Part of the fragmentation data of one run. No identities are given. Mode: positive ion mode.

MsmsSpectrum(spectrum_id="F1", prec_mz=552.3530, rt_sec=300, peakList=[(102.067, 21), (124.081, 24), (133.087, 71), (177.112, 55), (221.139, 37), (243.152, 21), (541.001, 49), (541.335, 36), (541.669, 21), (546.678, 100), (547.011, 94), (547.346, 42), (547.680, 21), (552.353, 43)])

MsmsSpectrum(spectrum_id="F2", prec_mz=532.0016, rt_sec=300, peakList=[(102.068, 4), (115.048, 3), (133.085, 9), (143.082, 100), (160.043, 21), (177.113, 7), (199.127, 2), (221.139, 5), (243.151, 3), (265.164, 2), (302.117, 8), (359.139, 10), (518.172, 31), (519.175, 3)])

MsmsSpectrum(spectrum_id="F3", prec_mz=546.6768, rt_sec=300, peakList=[(102.068, 20), (124.079, 26), (133.087, 98), (146.094, 22), (155.100, 21), (177.111, 100), (199.126, 34), (221.138, 62), (243.153, 46), (265.165, 21), (295.692, 16), (541.006, 22), (541.336, 17), (546.679, 27)])

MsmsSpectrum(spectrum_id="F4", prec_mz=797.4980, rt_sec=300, peakList=[(102.067, 13), (124.080, 8), (131.070, 8), (133.086, 31), (146.093, 8), (155.098, 13), (175.096, 7), (177.112, 35), (221.139, 10), (398.083, 15), (788.976, 14), (789.484, 6), (789.981, 6), (797.497, 100)])

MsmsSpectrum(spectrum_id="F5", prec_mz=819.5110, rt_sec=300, peakList=[(102.069, 9), (124.079, 13), (131.064, 6), (133.086, 64), (134.090, 7), (146.093, 6), (155.099, 11), (175.096, 5), (177.113, 19), (219.123, 5), (221.140, 11), (811.005, 12), (811.499, 10), (819.512, 100)])

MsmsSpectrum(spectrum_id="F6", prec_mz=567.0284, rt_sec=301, peakList=[(102.068, 23), (124.081, 21), (133.086, 61), (177.112, 41), (221.139, 23), (265.165, 16), (555.676, 27), (556.011, 27), (556.345, 13), (561.351, 100), (561.687, 86), (562.020, 38), (562.354, 15), (567.029, 42)])

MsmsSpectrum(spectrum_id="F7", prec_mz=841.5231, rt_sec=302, peakList=[(111.071, 7), (117.090, 6), (124.082, 7), (131.070, 6), (133.086, 32), (134.088, 6), (144.076, 6), (155.100, 9), (175.091, 4), (177.113, 25), (221.140, 13), (833.005, 11), (833.517, 5), (841.523, 100)])

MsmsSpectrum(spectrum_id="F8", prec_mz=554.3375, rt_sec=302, peakList=[(102.067, 32), (133.086, 64), (177.112, 68), (199.126, 26), (221.138, 49), (243.150, 25), (265.167, 22), (541.002, 31), (541.336, 31), (546.679, 81), (547.011, 100), (547.346, 24), (552.349, 24), (552.687, 38)])

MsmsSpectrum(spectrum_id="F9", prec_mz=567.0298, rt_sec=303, peakList=[(102.067, 39), (124.081, 25), (133.086, 98), (146.093, 23), (177.112, 60), (221.139, 36), (243.151, 18), (555.678, 43), (556.010, 27), (561.353, 82), (561.688, 100), (562.021, 48), (562.356, 25), (567.029, 58)])

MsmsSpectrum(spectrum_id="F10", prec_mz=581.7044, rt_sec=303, peakList=[(102.067, 27), (124.080, 22), (133.086, 94), (177.113, 46), (221.139, 26), (243.152, 16), (265.165, 14), (570.354, 26), (570.687, 35), (576.029, 100), (576.363, 83), (576.698, 51), (577.032, 19), (581.704, 78)])

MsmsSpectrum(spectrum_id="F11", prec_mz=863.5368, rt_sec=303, peakList=[(124.082, 9), (133.086, 64), (134.090, 7), (144.076, 7), (155.100, 12), (175.098, 8), (177.114, 28), (178.116, 14), (199.127, 8), (221.139, 21), (243.150, 7), (855.039, 11), (855.530, 8), (863.535, 100)])

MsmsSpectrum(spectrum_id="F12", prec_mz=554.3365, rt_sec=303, peakList=[(102.067, 36), (124.080, 31), (133.086, 100), (155.100, 33), (177.112, 60), (221.139, 63), (243.151, 24), (265.164, 26), (541.000, 48), (541.339, 48), (546.679, 68), (547.011, 88), (547.344, 38), (552.686, 45)])

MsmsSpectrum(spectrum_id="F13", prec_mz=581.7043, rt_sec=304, peakList=[(102.067, 46), (124.081, 29), (133.086, 85), (177.112, 58), (221.139, 29), (243.150, 18), (570.353, 38), (570.687, 25), (571.020, 18), (576.028, 93), (576.363, 100), (576.697, 54), (577.032, 22), (581.703, 72)])

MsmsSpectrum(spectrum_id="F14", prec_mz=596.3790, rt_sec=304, peakList=[(102.067, 19), (124.080, 22), (133.086, 71), (177.112, 34), (221.138, 31), (265.164, 15), (295.691, 13), (585.027, 22), (585.360, 16), (590.704, 100), (591.037, 97), (591.371, 61), (591.706, 18), (596.378, 85)])

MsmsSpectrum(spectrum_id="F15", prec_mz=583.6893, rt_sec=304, peakList=[(102.067, 25), (124.080, 22), (133.086, 95), (177.112, 41), (221.140, 47), (265.164, 26), (570.348, 22), (570.683, 37), (576.028, 100), (576.361, 96), (576.697, 42), (577.030, 28), (581.703, 67), (582.036, 51)])

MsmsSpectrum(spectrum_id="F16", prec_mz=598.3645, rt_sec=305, peakList=[(102.068, 19), (124.080, 21), (133.086, 66), (155.099, 19), (177.112, 39), (221.137, 18), (585.026, 28), (585.361, 19), (590.704, 100), (591.037, 76), (591.372, 29), (591.705, 17), (596.379, 87), (596.714, 53)])

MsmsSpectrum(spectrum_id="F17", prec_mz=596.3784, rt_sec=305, peakList=[(102.068, 18), (124.080, 25), (133.086, 100), (155.099, 16), (177.113, 57), (221.139, 22), (585.023, 16), (585.361, 15), (585.696, 15), (590.702, 87), (591.037, 87), (591.371, 54), (591.708, 25), (596.379, 67)])

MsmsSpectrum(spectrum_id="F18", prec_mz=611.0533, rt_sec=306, peakList=[(102.067, 21), (124.081, 19), (133.085, 68), (146.093, 12), (177.112, 31), (221.139, 13), (295.689, 16), (600.031, 15), (600.370, 13), (605.378, 81), (605.712, 82), (606.046, 51), (606.380, 19), (611.054, 100)])

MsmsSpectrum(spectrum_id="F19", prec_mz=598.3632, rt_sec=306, peakList=[(102.067, 24), (124.080, 21), (133.086, 84), (155.099, 16), (177.113, 42), (221.137, 30), (243.151, 14), (585.027, 31), (590.701, 100), (591.037, 80), (591.369, 42), (591.704, 20), (596.378, 74), (596.713, 80)])

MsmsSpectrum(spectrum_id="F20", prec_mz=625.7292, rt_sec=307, peakList=[(102.067, 28), (124.081, 30), (133.087, 81), (146.093, 12), (155.099, 16), (177.113, 54), (199.125, 10), (221.139, 20), (614.710, 11), (620.052, 49), (620.388, 57), (620.721, 45), (621.055, 12), (625.730, 100)])

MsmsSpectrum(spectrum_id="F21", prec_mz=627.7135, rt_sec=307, peakList=[(102.067, 13), (124.081, 18), (133.085, 51), (155.099, 8), (177.113, 35), (221.138, 17), (243.151, 10), (614.372, 10), (620.053, 62), (620.388, 45), (620.720, 25), (621.055, 19), (625.729, 100), (626.062, 70)])

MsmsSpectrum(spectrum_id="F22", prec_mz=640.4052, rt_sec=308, peakList=[(102.067, 38), (124.081, 26), (133.086, 84), (146.093, 19), (155.100, 22), (175.096, 8), (177.112, 26), (221.138, 19), (629.392, 8), (634.729, 49), (635.065, 56), (635.397, 35), (635.731, 14), (640.405, 100)])

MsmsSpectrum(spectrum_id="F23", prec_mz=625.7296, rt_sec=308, peakList=[(102.068, 27), (124.080, 28), (131.070, 14), (133.086, 99), (146.094, 17), (155.097, 16), (177.112, 44), (221.138, 19), (265.169, 22), (620.053, 58), (620.387, 69), (620.721, 64), (621.054, 20), (625.730, 100)])

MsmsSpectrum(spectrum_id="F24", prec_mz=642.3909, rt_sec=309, peakList=[(102.068, 16), (124.081, 16), (133.086, 51), (146.093, 11), (177.112, 32), (221.138, 16), (265.163, 17), (634.732, 58), (635.064, 38), (635.398, 23), (636.066, 10), (640.405, 100), (640.740, 69), (642.390, 13)])

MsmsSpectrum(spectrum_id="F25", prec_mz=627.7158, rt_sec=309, peakList=[(102.068, 27), (124.080, 17), (133.086, 96), (146.093, 24), (155.099, 23), (177.113, 39), (221.139, 14), (620.055, 80), (620.388, 48), (620.720, 24), (621.059, 12), (621.388, 9), (625.731, 100), (626.062, 71)])

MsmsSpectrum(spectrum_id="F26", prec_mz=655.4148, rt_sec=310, peakList=[(102.067, 19), (124.079, 30), (133.086, 74), (146.093, 13), (155.098, 20), (177.112, 29), (221.140, 10), (317.706, 9), (649.405, 34), (649.739, 38), (650.074, 36), (650.406, 9), (650.729, 8), (655.415, 100)])

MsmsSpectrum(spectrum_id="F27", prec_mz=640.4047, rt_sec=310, peakList=[(102.068, 16), (124.079, 20), (133.086, 85), (146.093, 15), (155.100, 20), (177.112, 34), (221.139, 22), (629.062, 11), (634.726, 68), (635.062, 100), (635.394, 38), (635.724, 15), (636.070, 11), (640.405, 88)])

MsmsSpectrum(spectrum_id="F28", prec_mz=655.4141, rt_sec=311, peakList=[(102.067, 23), (124.080, 45), (131.072, 11), (133.086, 100), (146.097, 11), (155.098, 28), (177.111, 31), (199.125, 20), (221.137, 10), (649.400, 48), (649.741, 48), (650.072, 16), (650.743, 10), (655.417, 81)])

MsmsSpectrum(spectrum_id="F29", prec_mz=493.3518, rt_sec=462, peakList=[(104.107, 16), (125.002, 5), (181.019, 6), (184.073, 100), (185.078, 6), (265.164, 6), (313.268, 7), (478.324, 8), (485.346, 4)])

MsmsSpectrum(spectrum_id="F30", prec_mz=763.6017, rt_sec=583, peakList=[(124.998, 5), (184.073, 100), (185.076, 14), (186.077, 3), (754.536, 2), (759.570, 21), (760.576, 20), (761.580, 16), (763.608, 6)])

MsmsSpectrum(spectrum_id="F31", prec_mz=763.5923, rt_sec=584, peakList=[(124.999, 7), (184.074, 100), (185.076, 12), (759.571, 15), (760.580, 26), (761.582, 16), (763.603, 4)])

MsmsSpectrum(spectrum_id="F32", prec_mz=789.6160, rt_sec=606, peakList=[(124.998, 7), (146.982, 4), (164.006, 3), (184.074, 100), (185.076, 14), (186.075, 4), (605.490, 2), (605.551, 3), (606.510, 3), (606.555, 2), (785.592, 5), (786.601, 26), (787.607, 19), (789.622, 7)])

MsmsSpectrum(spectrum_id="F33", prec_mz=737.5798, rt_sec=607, peakList=[(124.999, 10), (184.073, 100), (185.074, 7), (733.559, 13), (734.565, 33), (735.571, 19)])

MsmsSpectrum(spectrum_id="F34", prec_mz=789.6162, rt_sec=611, peakList=[(146.980, 4), (147.981, 2), (164.005, 3), (184.074, 100), (185.076, 8), (186.077, 5), (603.544, 2), (605.557, 4), (785.583, 12), (786.601, 17), (787.603, 17), (789.624, 7)])

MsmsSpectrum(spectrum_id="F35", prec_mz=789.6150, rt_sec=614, peakList=[(124.999, 4), (146.983, 2), (184.073, 100), (185.076, 8), (186.077, 3), (279.269, 4), (603.547, 3), (605.544, 4), (606.532, 2), (729.504, 2), (785.587, 8), (786.593, 18), (787.601, 15), (789.606, 9)])

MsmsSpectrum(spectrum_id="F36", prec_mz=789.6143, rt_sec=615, peakList=[(120.969, 3), (124.999, 3), (146.982, 6), (184.073, 100), (185.076, 14), (186.081, 4), (605.549, 4), (649.492, 2), (730.493, 2), (785.589, 7), (786.594, 22), (787.602, 13), (789.615, 9)])

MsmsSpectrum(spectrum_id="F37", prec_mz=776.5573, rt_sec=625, peakList=[(109.102, 20), (146.982, 100), (184.075, 78), (239.236, 17), (575.501, 53), (597.491, 95), (721.498, 30), (774.614, 22)])

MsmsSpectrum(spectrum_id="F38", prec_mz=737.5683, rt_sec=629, peakList=[(124.998, 3), (184.073, 100), (185.077, 18), (186.080, 3), (681.481, 3), (733.554, 15), (734.562, 36), (735.572, 28), (737.570, 4)])

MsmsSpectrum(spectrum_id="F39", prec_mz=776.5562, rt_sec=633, peakList=[(146.981, 100), (184.071, 96), (441.229, 13), (465.235, 15), (575.500, 54), (576.483, 12), (597.484, 62), (598.487, 20), (635.529, 11), (721.470, 14), (754.547, 11), (772.627, 11), (774.586, 21), (776.549, 17)])

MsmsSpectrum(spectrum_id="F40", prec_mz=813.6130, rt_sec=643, peakList=[(104.109, 7), (125.001, 5), (146.983, 8), (184.073, 100), (185.075, 9), (207.996, 7), (627.530, 15), (758.561, 12), (809.573, 12), (810.594, 17), (811.531, 6), (811.598, 13), (811.659, 17), (813.606, 9)])

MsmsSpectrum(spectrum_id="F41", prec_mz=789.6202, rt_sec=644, peakList=[(125.001, 4), (146.981, 3), (184.075, 100), (185.078, 7), (186.076, 3), (341.300, 2), (605.548, 3), (785.593, 12), (786.604, 22), (787.607, 13), (789.621, 11)])

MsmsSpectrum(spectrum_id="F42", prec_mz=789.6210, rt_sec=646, peakList=[(125.000, 4), (146.982, 3), (184.074, 100), (185.077, 10), (186.077, 2), (605.546, 2), (785.591, 10), (786.604, 19), (787.604, 13), (789.617, 13)])

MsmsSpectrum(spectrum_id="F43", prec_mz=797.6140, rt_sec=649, peakList=[(146.985, 10), (184.073, 100), (185.077, 5), (793.574, 6), (794.601, 9), (795.604, 8)])

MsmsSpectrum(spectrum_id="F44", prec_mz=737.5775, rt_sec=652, peakList=[(125.001, 5), (184.074, 100), (185.076, 18), (186.077, 3), (733.555, 11), (734.563, 29), (735.572, 20)])

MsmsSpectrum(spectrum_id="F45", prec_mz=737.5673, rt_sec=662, peakList=[(146.977, 6), (184.073, 100), (185.075, 18), (279.267, 6), (733.556, 12), (734.560, 31), (735.563, 27)])

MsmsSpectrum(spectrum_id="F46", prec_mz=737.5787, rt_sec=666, peakList=[(125.002, 7), (184.074, 100), (185.075, 11), (186.084, 4), (733.553, 6), (734.565, 34), (735.560, 21)])

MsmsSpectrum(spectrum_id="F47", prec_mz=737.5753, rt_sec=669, peakList=[(184.073, 100), (185.076, 11), (186.075, 5), (681.466, 4), (733.556, 10), (734.566, 34), (735.568, 23)])

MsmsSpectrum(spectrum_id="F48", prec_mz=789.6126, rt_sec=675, peakList=[(124.999, 3), (184.073, 100), (185.075, 12), (186.076, 3), (603.531, 3), (604.536, 3), (785.585, 10), (786.591, 14), (787.595, 11), (789.616, 8)])

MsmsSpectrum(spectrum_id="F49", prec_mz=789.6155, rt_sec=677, peakList=[(124.997, 4), (184.073, 100), (185.076, 11), (603.532, 3), (785.586, 13), (786.592, 18), (787.595, 10), (789.612, 13)])

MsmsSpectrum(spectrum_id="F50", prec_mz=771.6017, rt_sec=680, peakList=[(119.083, 5), (124.999, 10), (184.073, 100), (185.075, 19), (341.300, 5), (627.532, 23), (628.531, 16), (629.532, 7), (732.528, 5), (767.570, 12), (768.573, 23), (769.566, 14)])

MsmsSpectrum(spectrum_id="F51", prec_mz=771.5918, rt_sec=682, peakList=[(125.001, 5), (184.073, 100), (185.074, 10), (627.529, 7), (628.534, 8), (629.543, 4), (631.550, 5), (767.561, 10), (768.585, 29), (769.585, 19)])

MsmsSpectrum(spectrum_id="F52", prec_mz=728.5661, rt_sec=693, peakList=[(125.001, 9), (146.982, 4), (184.074, 100), (185.077, 7)])

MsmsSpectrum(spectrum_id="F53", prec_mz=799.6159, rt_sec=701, peakList=[(124.999, 9), (146.982, 3), (184.072, 100), (185.073, 19), (186.074, 3), (195.000, 3), (795.601, 27), (796.601, 26), (797.601, 16)])

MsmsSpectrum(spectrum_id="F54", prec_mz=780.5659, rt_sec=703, peakList=[(124.998, 10), (146.981, 6), (184.073, 100), (185.075, 3), (637.539, 2), (778.538, 5)])

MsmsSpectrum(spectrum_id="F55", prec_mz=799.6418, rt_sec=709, peakList=[(125.002, 6), (146.983, 3), (184.074, 100), (185.077, 18), (186.076, 6), (195.001, 5), (795.615, 21), (796.613, 27), (797.622, 14), (799.630, 5)])

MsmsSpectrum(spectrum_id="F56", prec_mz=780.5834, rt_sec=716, peakList=[(146.986, 3), (184.074, 100), (185.076, 3), (389.314, 3), (778.549, 7), (780.594, 13)])

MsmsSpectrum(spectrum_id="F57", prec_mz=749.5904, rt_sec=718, peakList=[(119.086, 3), (125.001, 5), (147.118, 3), (163.149, 3), (184.075, 100), (185.076, 11), (294.320, 3), (361.277, 17), (392.294, 4), (611.540, 4), (745.600, 4), (746.578, 15), (747.578, 12), (749.585, 6)])

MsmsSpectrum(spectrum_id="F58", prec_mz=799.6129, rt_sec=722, peakList=[(124.998, 5), (146.980, 3), (184.074, 100), (185.078, 16), (186.082, 3), (606.546, 2), (795.607, 11), (796.532, 3), (796.617, 20), (797.624, 15)])

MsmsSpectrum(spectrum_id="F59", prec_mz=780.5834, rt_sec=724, peakList=[(184.073, 100), (185.077, 8), (361.269, 5), (387.292, 7), (598.492, 3), (637.560, 4), (778.538, 11), (780.585, 16)])

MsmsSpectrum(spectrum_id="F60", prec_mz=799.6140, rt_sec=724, peakList=[(125.001, 4), (184.074, 100), (185.075, 8), (186.079, 6), (795.608, 12), (796.615, 26), (797.518, 2), (797.622, 22), (799.609, 5)])

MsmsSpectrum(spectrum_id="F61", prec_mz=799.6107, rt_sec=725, peakList=[(125.000, 7), (184.073, 100), (185.075, 18), (186.078, 3), (795.605, 10), (796.531, 3), (796.611, 35), (797.511, 3), (797.620, 23)])

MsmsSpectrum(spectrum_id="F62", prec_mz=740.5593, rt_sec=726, peakList=[(124.998, 4), (184.073, 100), (185.074, 6), (603.530, 10)])

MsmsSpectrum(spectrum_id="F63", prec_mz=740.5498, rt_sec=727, peakList=[(98.986, 2), (124.998, 7), (184.072, 100), (185.074, 4), (597.484, 8), (603.536, 8), (736.581, 3), (738.497, 4), (740.545, 6)])

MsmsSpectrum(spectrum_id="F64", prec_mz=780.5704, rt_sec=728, peakList=[(146.981, 5), (184.072, 100), (185.075, 9), (294.315, 3), (387.287, 4), (392.290, 3), (777.558, 3), (778.550, 6), (780.572, 17)])

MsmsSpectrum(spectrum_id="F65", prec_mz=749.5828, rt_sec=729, peakList=[(124.999, 5), (184.072, 100), (185.074, 33), (294.311, 6), (307.295, 4), (361.271, 23), (362.271, 6), (392.288, 18), (484.287, 7), (611.531, 6), (745.588, 18), (746.581, 26), (747.585, 16), (749.574, 15)])

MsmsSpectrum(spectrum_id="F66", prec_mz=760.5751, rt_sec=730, peakList=[(97.075, 4), (125.001, 5), (184.072, 100), (185.076, 10), (186.074, 3), (756.516, 7), (757.530, 6), (758.563, 14), (760.577, 35)])

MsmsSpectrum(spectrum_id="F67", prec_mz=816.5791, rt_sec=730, peakList=[(124.997, 9), (184.072, 100), (185.073, 19), (186.079, 12), (337.264, 6), (339.285, 11), (340.292, 5), (361.268, 8), (363.284, 6), (629.549, 9), (812.599, 38), (813.606, 22), (814.623, 18), (816.582, 7)])

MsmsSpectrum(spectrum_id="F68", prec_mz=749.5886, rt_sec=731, peakList=[(135.112, 6), (184.073, 100), (185.076, 19), (186.076, 7), (361.274, 25), (364.268, 4), (389.299, 8), (392.291, 15), (484.283, 5), (611.535, 14), (745.589, 30), (746.590, 32), (747.602, 13), (749.587, 9)])

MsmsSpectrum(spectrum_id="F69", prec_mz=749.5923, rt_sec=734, peakList=[(125.001, 9), (184.074, 100), (185.078, 20), (203.179, 5), (339.291, 7), (361.276, 23), (362.270, 5), (392.295, 5), (484.287, 6), (611.547, 10), (745.587, 17), (746.605, 32), (747.603, 20), (749.594, 12)])

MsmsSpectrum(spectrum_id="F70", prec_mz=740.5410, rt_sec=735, peakList=[(125.000, 5), (146.980, 3), (184.075, 100), (185.075, 14), (186.075, 3), (340.294, 3), (597.489, 3), (603.535, 7), (736.579, 15), (737.584, 10), (738.515, 3), (738.589, 4)])

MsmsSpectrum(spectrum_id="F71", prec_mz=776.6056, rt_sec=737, peakList=[(184.075, 100), (185.077, 8), (186.077, 5), (387.289, 6), (392.291, 8), (637.561, 5), (772.605, 14), (773.600, 10), (774.537, 10), (774.606, 21)])

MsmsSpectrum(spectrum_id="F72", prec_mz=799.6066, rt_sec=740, peakList=[(124.998, 5), (184.074, 100), (185.076, 15), (340.295, 4), (795.508, 4), (795.616, 7), (796.617, 23), (797.622, 27), (799.609, 7)])

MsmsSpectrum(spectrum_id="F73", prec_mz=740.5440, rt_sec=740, peakList=[(124.999, 7), (184.074, 100), (185.077, 18), (186.077, 6), (597.488, 6), (603.543, 5), (736.574, 25), (737.586, 13), (738.582, 7)])

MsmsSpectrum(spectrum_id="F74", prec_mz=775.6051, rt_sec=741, peakList=[(184.074, 100), (185.077, 17), (186.079, 8), (337.271, 8), (339.287, 15), (340.294, 6), (387.298, 5), (771.608, 15), (772.588, 12), (773.589, 7), (775.602, 7)])

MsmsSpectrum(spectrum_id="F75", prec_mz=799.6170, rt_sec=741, peakList=[(184.074, 100), (185.078, 14), (795.530, 3), (795.602, 9), (796.524, 5), (796.612, 36), (797.509, 6), (797.626, 23)])

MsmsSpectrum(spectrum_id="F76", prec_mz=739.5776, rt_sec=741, peakList=[(184.073, 100), (185.076, 18), (186.079, 7), (313.271, 3), (597.484, 2), (735.570, 52), (736.574, 27), (737.573, 13)])

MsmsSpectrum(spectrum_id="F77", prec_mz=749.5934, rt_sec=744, peakList=[(104.103, 5), (124.999, 5), (184.074, 100), (185.075, 7), (186.078, 5), (203.182, 4), (337.270, 3), (361.273, 8), (392.288, 4), (484.259, 3), (745.570, 3), (746.602, 18), (747.604, 13), (749.604, 4)])

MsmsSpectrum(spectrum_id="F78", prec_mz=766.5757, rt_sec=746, peakList=[(146.982, 4), (184.074, 100), (185.078, 9), (186.078, 9), (313.278, 4), (337.278, 10), (338.285, 3), (623.505, 5), (624.521, 4), (629.541, 4), (762.597, 13), (763.604, 6), (764.593, 6), (766.565, 4)])

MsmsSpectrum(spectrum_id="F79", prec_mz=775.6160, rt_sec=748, peakList=[(125.001, 7), (146.984, 6), (184.075, 100), (185.077, 9), (387.294, 11), (392.291, 6), (771.635, 10), (772.605, 20), (773.608, 15), (775.620, 11)])

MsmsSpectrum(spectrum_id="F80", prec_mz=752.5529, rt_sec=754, peakList=[(104.107, 5), (124.998, 8), (146.979, 9), (184.072, 100), (185.075, 6), (361.268, 7), (362.274, 7), (392.288, 5), (611.535, 6), (697.479, 4), (749.585, 4)])

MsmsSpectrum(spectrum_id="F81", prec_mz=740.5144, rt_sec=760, peakList=[(184.071, 100), (185.077, 22), (186.076, 16), (195.000, 5), (549.484, 49), (550.485, 31), (551.499, 5), (599.488, 8), (736.566, 34), (737.562, 14), (738.574, 6), (740.516, 8)])

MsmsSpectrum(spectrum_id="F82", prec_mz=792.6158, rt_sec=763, peakList=[(184.074, 100), (185.074, 20), (338.278, 11), (599.504, 5), (600.492, 5), (605.546, 10), (606.548, 9), (734.563, 6), (788.612, 11), (789.613, 8), (790.628, 5)])

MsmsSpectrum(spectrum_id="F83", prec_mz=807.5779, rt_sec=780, peakList=[(124.998, 8), (184.075, 100), (185.080, 8)])

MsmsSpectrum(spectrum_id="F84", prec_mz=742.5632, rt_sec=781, peakList=[(184.073, 100), (185.077, 6), (549.485, 4), (550.486, 7), (603.526, 5), (740.523, 5), (742.559, 5)])

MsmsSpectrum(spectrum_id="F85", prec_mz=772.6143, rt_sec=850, peakList=[(146.982, 12), (184.074, 100), (185.074, 13), (195.006, 14), (385.274, 7), (390.279, 7), (577.524, 6), (603.545, 6), (757.542, 14), (760.586, 8), (761.572, 10), (770.516, 12), (770.602, 12), (772.623, 23)])

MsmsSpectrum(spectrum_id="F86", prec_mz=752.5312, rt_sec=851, peakList=[(109.102, 7), (146.984, 19), (184.074, 100), (185.079, 9), (385.273, 9), (551.495, 5), (578.521, 7), (749.522, 7)])

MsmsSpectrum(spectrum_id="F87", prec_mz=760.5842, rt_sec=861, peakList=[(184.073, 100), (185.078, 11), (760.585, 37)])

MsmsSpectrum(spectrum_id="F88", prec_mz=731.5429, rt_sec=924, peakList=[(125.001, 4), (184.074, 100), (185.077, 5), (731.535, 3)])

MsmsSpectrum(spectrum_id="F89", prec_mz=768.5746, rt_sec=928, peakList=[(124.998, 7), (146.983, 15), (184.073, 100), (184.109, 5), (185.075, 12), (195.001, 6), (339.286, 5), (542.504, 7), (577.514, 19), (578.535, 6), (625.513, 13), (725.541, 10), (766.545, 6), (768.573, 24)])

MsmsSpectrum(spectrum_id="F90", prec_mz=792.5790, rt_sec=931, peakList=[(184.075, 100), (185.078, 11), (542.488, 11), (603.523, 5), (604.545, 11), (605.560, 8), (607.569, 6), (725.558, 8), (726.572, 8), (735.580, 10), (788.616, 24), (789.625, 13), (790.632, 7)])

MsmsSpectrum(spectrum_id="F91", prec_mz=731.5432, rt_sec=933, peakList=[(125.002, 3), (184.075, 100), (185.077, 3), (731.546, 2)])

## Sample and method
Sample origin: Homo sapiens
MS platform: maXis
Sample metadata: material: lung tissue; extract: ethyl acetate:methanol:water 2:2:1; clinical group: cystic fibrosis
Data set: Cystic Fibrosis Human lung tissue
